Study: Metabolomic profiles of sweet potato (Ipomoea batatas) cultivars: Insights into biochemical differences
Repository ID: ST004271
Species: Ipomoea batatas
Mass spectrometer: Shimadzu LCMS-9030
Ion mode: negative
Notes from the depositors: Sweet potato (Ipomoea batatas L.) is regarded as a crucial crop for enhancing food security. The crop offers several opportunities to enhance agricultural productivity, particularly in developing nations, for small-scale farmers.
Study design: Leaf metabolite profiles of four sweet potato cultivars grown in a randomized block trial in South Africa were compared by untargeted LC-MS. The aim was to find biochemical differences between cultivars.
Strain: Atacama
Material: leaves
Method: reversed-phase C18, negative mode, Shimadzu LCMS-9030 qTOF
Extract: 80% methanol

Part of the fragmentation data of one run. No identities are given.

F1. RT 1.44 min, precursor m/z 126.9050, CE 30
strong (>30%): 126.9028

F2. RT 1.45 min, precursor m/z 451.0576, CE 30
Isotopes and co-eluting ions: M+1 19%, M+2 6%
strong (>30%): 179.0354 191.0559
medium (5-30%): 135.0455 353.0876

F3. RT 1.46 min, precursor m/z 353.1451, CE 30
strong (>30%): 135.0448 179.0349 191.0561
medium (5-30%): 134.0372
weak (<5%): 111.0449 127.0397 133.0293 161.0242 173.0454

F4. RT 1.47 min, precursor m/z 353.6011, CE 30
strong (>30%): 135.0445 136.0481 180.0381 191.0555 192.0601
medium (5-30%): 134.0368 161.0254 179.0354
weak (<5%): 111.0450 112.0464 162.0290 173.0441 175.0301

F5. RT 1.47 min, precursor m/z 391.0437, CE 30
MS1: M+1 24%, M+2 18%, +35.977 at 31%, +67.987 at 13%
strong (>30%): 216.9900
medium (5-30%): 179.0369

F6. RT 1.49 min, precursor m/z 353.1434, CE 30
strong (>30%): 135.0447 179.0346 191.0558
medium (5-30%): 134.0367
weak (<5%): 111.0446 127.0399 155.0347 161.0240 173.0453

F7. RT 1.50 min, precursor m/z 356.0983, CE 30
strong (>30%): 135.0443 136.0484 139.7529 193.0610

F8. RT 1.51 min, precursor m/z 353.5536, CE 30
strong (>30%): 135.0447 136.0481 179.0357 191.0564 192.0594
medium (5-30%): 134.0357 173.0443 180.0388
weak (<5%): 107.0500 127.0403 162.0295

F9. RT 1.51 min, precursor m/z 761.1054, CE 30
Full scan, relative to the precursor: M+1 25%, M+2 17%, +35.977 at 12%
strong (>30%): 407.0076

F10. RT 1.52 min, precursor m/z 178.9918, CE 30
strong (>30%): 134.0388

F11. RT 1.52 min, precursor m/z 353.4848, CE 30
strong (>30%): 135.0448 179.0353 191.0563
medium (5-30%): 134.0366 192.0599
weak (<5%): 107.0489 111.0450 117.0342 127.0397 136.0466 161.0242 173.0457 180.0372

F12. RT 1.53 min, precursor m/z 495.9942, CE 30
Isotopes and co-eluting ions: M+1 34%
strong (>30%): 202.9301

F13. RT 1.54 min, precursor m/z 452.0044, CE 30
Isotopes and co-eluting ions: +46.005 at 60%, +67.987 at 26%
strong (>30%): 247.9774

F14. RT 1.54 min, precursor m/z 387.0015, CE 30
strong (>30%): 118.9417

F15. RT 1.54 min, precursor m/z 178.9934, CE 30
strong (>30%): 135.0434

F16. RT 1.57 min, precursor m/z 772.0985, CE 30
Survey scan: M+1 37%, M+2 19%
strong (>30%): 710.0950
medium (5-30%): 402.0042 582.0454

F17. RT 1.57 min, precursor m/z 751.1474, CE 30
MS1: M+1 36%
strong (>30%): 375.0700

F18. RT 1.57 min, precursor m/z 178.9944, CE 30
strong (>30%): 134.0281

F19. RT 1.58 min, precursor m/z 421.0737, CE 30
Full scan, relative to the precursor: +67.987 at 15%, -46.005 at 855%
strong (>30%): 179.0342 201.0167 375.0704
medium (5-30%): 134.0364 135.0434 157.0273
weak (<5%): 191.0550 200.7925

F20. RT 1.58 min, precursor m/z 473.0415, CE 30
strong (>30%): 135.0457 179.0343 191.0555 201.0187 375.0710

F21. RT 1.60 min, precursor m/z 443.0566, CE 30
strong (>30%): 179.0351 201.0174 375.0687
medium (5-30%): 280.9521

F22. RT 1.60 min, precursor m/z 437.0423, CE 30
strong (>30%): 210.1331

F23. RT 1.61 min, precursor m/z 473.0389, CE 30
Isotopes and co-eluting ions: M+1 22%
strong (>30%): 179.0341 191.0577

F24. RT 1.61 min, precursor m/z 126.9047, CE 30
strong (>30%): 126.9039

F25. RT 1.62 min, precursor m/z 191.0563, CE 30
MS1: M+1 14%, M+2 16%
strong (>30%): 108.0213

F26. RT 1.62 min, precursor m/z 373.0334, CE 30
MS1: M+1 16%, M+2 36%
strong (>30%): 149.0607 161.0257 237.0402

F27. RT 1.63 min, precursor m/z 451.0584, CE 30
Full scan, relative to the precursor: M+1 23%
strong (>30%): 191.0569

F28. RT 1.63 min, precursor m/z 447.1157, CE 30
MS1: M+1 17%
strong (>30%): 152.0111 153.0189 447.1200

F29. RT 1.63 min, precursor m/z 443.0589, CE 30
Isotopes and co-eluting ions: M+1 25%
strong (>30%): 201.0164 375.0724

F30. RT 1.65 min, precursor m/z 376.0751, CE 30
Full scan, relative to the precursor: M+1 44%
strong (>30%): 201.0154

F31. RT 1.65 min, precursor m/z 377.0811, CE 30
strong (>30%): 161.0239

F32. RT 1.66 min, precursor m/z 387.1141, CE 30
strong (>30%): 118.9422

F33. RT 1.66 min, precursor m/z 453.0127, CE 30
strong (>30%): 262.9639

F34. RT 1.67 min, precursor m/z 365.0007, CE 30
strong (>30%): 109.0294 120.9953 153.0195 210.9920
medium (5-30%): 108.0221 119.0520

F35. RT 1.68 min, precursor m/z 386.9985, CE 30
strong (>30%): 118.9418

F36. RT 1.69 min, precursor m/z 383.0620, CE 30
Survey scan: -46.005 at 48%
strong (>30%): 161.0253

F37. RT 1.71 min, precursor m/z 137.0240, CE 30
strong (>30%): 108.0210

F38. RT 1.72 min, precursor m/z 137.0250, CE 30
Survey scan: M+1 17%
strong (>30%): 108.0191

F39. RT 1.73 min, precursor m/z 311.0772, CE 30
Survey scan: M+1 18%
strong (>30%): 173.0450

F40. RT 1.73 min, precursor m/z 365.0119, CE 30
strong (>30%): 109.0292 119.0495 120.9963 153.0185 210.9928
medium (5-30%): 108.0186 163.0390
